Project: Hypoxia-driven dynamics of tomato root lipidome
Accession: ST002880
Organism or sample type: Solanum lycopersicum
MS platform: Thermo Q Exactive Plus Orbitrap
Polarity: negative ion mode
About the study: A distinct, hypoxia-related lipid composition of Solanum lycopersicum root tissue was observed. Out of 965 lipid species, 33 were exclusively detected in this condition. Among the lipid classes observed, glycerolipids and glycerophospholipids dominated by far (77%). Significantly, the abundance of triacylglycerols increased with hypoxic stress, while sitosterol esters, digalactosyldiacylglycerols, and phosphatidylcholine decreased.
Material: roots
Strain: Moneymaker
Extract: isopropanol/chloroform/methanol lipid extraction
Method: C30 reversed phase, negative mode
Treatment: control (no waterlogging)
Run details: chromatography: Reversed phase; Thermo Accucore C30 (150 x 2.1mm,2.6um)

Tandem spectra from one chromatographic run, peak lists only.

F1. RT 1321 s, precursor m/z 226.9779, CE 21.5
68.994 : 8
112.984 : 100

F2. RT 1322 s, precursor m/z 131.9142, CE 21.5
99.924 : 9
100.932 : 5
115.919 : 100

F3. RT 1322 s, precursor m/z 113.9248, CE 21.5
68.994 : 100
69.998 : 86
70.097 : 20
97.930 : 6
113.925 : 61

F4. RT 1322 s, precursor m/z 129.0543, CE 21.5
71.006 : 100
85.028 : 46
101.023 : 25
119.960 : 19

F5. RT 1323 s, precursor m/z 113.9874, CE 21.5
59.049 : 3
68.994 : 100
69.998 : 91
97.930 : 7
113.987 : 20

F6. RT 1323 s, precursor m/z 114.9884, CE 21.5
68.994 : 66
97.930 : 14
99.924 : 100
114.988 : 10

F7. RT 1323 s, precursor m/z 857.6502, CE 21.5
65.999 : 81
91.974 : 82
207.076 : 92
218.824 : 97
345.653 : 85
523.123 : 100

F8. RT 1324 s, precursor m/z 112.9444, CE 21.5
68.994 : 100

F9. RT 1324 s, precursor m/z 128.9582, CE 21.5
57.557 : 11
63.366 : 10
70.408 : 100
85.028 : 26
85.847 : 11
85.907 : 11
89.255 : 11
97.265 : 12
99.925 : 12

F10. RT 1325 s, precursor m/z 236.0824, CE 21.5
90.905 : 19
107.925 : 27
113.113 : 18
176.024 : 68
178.040 : 100
203.940 : 39
204.940 : 39
236.081 : 27

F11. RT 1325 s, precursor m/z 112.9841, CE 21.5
68.994 : 100
112.984 : 11

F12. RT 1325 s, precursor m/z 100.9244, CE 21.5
56.989 : 3
70.908 : 14
89.992 : 2
100.924 : 100

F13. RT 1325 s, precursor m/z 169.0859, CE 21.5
71.048 : 8
89.012 : 4
125.059 : 7
125.096 : 100
169.086 : 32

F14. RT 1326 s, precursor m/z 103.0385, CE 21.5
57.033 : 100
58.925 : 12
59.049 : 17
100.925 : 20
103.039 : 46

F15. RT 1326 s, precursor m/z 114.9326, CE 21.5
68.994 : 49
69.031 : 34
69.036 : 47
97.930 : 11
99.924 : 58
114.933 : 100

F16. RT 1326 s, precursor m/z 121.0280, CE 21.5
55.983 : 3
70.558 : 5
70.562 : 15
87.426 : 2
121.028 : 100

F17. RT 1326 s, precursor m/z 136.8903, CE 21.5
60.066 : 4
76.945 : 5
93.033 : 23
93.044 : 15
136.890 : 100

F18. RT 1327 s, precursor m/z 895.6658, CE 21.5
71.517 : 27
79.504 : 27
97.267 : 100
117.797 : 33
219.317 : 80
254.795 : 29
290.702 : 30
341.781 : 31

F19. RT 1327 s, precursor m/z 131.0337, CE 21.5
85.065 : 22
87.044 : 38
99.924 : 52
113.925 : 100
131.033 : 27

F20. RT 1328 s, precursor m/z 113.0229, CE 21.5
68.994 : 100

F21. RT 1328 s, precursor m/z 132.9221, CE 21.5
100.932 : 5
115.919 : 100
116.920 : 4
132.922 : 18

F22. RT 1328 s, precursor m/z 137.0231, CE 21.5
61.892 : 16
93.033 : 64
93.044 : 28
108.020 : 17
137.023 : 100

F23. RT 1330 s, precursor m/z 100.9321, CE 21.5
99.924 : 33
100.900 : 1
100.924 : 35
100.932 : 100
100.944 : 15

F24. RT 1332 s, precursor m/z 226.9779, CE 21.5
68.994 : 7
112.984 : 100

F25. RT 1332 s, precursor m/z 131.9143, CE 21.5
99.924 : 12
100.932 : 6
115.919 : 100

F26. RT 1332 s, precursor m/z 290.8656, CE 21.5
164.888 : 10
258.875 : 100

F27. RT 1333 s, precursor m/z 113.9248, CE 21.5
59.049 : 5
68.994 : 97
69.998 : 85
70.096 : 13
70.100 : 11
97.930 : 10
113.925 : 100

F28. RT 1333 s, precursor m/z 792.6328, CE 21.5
68.994 : 12
112.984 : 100

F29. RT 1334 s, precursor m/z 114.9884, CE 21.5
68.994 : 36
71.006 : 17
97.930 : 13
99.924 : 100
114.988 : 5

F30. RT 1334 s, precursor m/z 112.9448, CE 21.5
68.994 : 100

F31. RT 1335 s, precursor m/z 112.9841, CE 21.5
68.994 : 100
112.984 : 9

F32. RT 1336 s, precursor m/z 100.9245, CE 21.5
99.924 : 34
100.902 : 1
100.924 : 37
100.932 : 100
100.944 : 19

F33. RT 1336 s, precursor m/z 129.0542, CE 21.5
53.067 : 25
71.209 : 23
71.212 : 22
71.217 : 100
71.220 : 42
84.783 : 23
85.027 : 32
97.264 : 27

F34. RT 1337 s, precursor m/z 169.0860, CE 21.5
62.917 : 5
71.049 : 8
83.049 : 6
125.096 : 100
142.985 : 5
169.086 : 35

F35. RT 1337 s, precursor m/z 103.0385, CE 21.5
54.963 : 12
57.033 : 100
59.049 : 20
99.995 : 13
103.038 : 26

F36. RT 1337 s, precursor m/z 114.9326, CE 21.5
54.902 : 5
57.067 : 5
68.994 : 51
97.930 : 10
99.924 : 45
114.933 : 100

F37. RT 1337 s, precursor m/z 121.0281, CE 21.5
70.058 : 3
71.218 : 11
109.485 : 3
114.456 : 3
121.028 : 100

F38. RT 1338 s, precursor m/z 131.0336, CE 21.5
69.916 : 19
85.064 : 20
87.044 : 100
99.924 : 42
113.925 : 74
121.105 : 20
131.033 : 44

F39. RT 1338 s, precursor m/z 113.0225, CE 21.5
68.994 : 100

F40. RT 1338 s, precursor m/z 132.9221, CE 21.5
100.932 : 7
115.919 : 100
116.920 : 6
132.922 : 16

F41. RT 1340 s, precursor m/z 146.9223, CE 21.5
64.098 : 23
71.218 : 100
79.208 : 22
90.932 : 73
126.225 : 20
133.181 : 24
140.174 : 23

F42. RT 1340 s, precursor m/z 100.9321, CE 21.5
99.924 : 31
100.924 : 42
100.932 : 100
100.945 : 24
101.023 : 8

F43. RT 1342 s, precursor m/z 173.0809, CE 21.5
59.012 : 9
111.080 : 38
120.069 : 7
127.856 : 7
129.127 : 7
173.081 : 100

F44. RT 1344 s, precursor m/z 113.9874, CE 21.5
55.975 : 5
68.994 : 100
69.998 : 91
113.988 : 16

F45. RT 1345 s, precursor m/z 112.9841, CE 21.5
68.994 : 100
112.984 : 9

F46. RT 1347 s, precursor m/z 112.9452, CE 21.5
68.994 : 100

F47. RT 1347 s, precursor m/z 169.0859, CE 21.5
71.049 : 11
125.059 : 7
125.096 : 100
169.086 : 33

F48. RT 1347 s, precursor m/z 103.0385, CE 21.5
57.033 : 100
59.049 : 19
99.112 : 12
103.038 : 27

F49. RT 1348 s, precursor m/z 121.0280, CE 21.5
56.411 : 4
57.740 : 5
71.215 : 15
73.342 : 4
74.403 : 4
76.165 : 4
79.828 : 4
97.318 : 4
97.816 : 4
100.519 : 4
121.028 : 100

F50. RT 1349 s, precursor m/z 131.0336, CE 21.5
71.104 : 100
85.028 : 28
85.064 : 52
87.044 : 98
113.925 : 42
114.053 : 27
131.034 : 77

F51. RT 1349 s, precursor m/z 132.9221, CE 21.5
70.390 : 31
71.862 : 4
78.365 : 3
92.305 : 4
94.583 : 4
100.932 : 5
115.311 : 3
115.919 : 100
132.922 : 22

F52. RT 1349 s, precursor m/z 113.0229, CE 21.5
68.994 : 100

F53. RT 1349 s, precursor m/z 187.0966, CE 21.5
50.925 : 4
125.096 : 50
157.068 : 3
159.893 : 5
187.097 : 100

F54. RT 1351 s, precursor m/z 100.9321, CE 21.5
57.094 : 4
69.152 : 4
70.542 : 23
70.546 : 12
88.538 : 4
100.932 : 100

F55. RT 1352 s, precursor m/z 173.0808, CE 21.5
78.109 : 5
111.080 : 47
173.081 : 100

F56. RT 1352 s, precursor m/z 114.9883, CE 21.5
68.994 : 100
99.924 : 83
114.989 : 16

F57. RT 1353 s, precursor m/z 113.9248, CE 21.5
68.994 : 100
69.998 : 82
113.925 : 33

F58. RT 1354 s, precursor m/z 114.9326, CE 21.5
68.994 : 60
97.930 : 11
99.924 : 56
114.933 : 100

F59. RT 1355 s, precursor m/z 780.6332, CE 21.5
68.994 : 15
71.072 : 8
112.984 : 100

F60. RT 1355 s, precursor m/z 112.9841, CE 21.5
68.994 : 100
112.984 : 10

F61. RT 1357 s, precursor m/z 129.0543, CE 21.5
51.056 : 7
52.411 : 7
58.709 : 7
69.820 : 100
92.768 : 8
94.481 : 8
110.426 : 8

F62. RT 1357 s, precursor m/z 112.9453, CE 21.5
68.994 : 100

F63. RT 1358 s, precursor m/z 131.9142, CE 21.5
99.924 : 4
100.932 : 8
115.919 : 100
